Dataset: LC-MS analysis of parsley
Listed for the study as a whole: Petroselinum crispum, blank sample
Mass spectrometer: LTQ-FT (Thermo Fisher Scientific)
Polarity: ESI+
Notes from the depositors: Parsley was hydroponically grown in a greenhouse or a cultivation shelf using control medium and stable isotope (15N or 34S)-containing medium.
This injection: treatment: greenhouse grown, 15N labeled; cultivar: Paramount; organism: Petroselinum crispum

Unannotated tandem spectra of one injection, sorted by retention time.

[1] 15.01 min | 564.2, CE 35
301.1 , 49.9 / 371.0 , 100.0 / 378.1 , 29.8
397.2 , 48.4 / 414.1 , 74.5 / 415.5 , 29.3
459.1 , 30.9 / 466.4 , 68.8 / 489.3 , 29.5
510.6 , 32.9

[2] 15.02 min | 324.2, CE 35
212.1 , 3.5 / 268.1 , 100.0

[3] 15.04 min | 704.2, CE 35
219.0 , 53.6 / 287.0 , 22.4 / 329.0 , 13.7
347.0 , 22.3 / 364.4 , 13.8 / 365.1 , 100.0
375.1 , 11.2 / 450.9 , 21.8 / 520.9 , 36.0
668.1 , 8.6

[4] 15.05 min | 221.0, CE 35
105.0 , 21.1 / 122.0 , 50.6 / 123.0 , 42.7
157.0 , 13.0 / 161.1 , 12.8 / 175.1 , 54.6
185.2 , 26.2 / 188.9 , 29.2 / 193.0 , 52.3
203.0 , 100.0

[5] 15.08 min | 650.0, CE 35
308.1 , 41.6 / 352.0 , 43.8 / 446.1 , 100.0
459.8 , 32.0 / 488.1 , 58.0 / 519.3 , 60.3
631.4 , 52.8

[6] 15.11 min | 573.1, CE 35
307.0 , 20.3 / 320.9 , 16.3 / 349.1 , 15.7
381.0 , 68.8 / 397.1 , 35.4 / 399.2 , 11.9
410.9 , 19.0 / 439.1 , 33.0 / 537.2 , 27.5
555.1 , 100.0

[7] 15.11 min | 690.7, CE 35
205.0 , 28.1 / 499.3 , 91.6 / 542.2 , 100.0
557.0 , 20.7 / 559.0 , 23.1 / 591.9 , 35.4
672.1 , 47.5

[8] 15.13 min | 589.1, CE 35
277.0 , 11.0 / 306.9 , 20.4 / 318.9 , 3.2
336.8 , 11.3 / 366.9 , 25.2 / 390.9 , 12.6
397.0 , 25.1 / 409.0 , 55.4 / 427.0 , 100.0
571.0 , 6.5

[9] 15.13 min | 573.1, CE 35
279.1 , 8.6 / 320.9 , 5.6 / 363.3 , 5.9
381.0 , 60.3 / 393.0 , 17.1 / 397.0 , 26.3
411.2 , 15.4 / 438.9 , 32.0 / 469.4 , 7.9
555.2 , 100.0

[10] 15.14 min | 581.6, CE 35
372.8 , 33.6 / 377.4 , 26.9 / 389.2 , 100.0
401.0 , 25.7 / 405.3 , 29.2 / 419.1 , 71.6
447.1 , 82.2 / 555.1 , 28.2 / 564.3 , 25.4
573.3 , 40.6

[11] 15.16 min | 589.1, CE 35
277.0 , 14.7 / 307.0 , 21.4 / 319.0 , 4.8
336.8 , 8.9 / 366.9 , 25.5 / 390.9 , 13.6
397.1 , 20.7 / 409.1 , 58.7 / 427.0 , 100.0
571.1 , 6.2

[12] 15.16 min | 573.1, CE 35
261.0 , 13.6 / 277.2 , 7.1 / 381.1 , 61.1
393.1 , 14.5 / 397.0 , 22.9 / 411.0 , 23.9
439.0 , 47.1 / 529.2 , 8.8 / 537.1 , 13.5
555.1 , 100.0
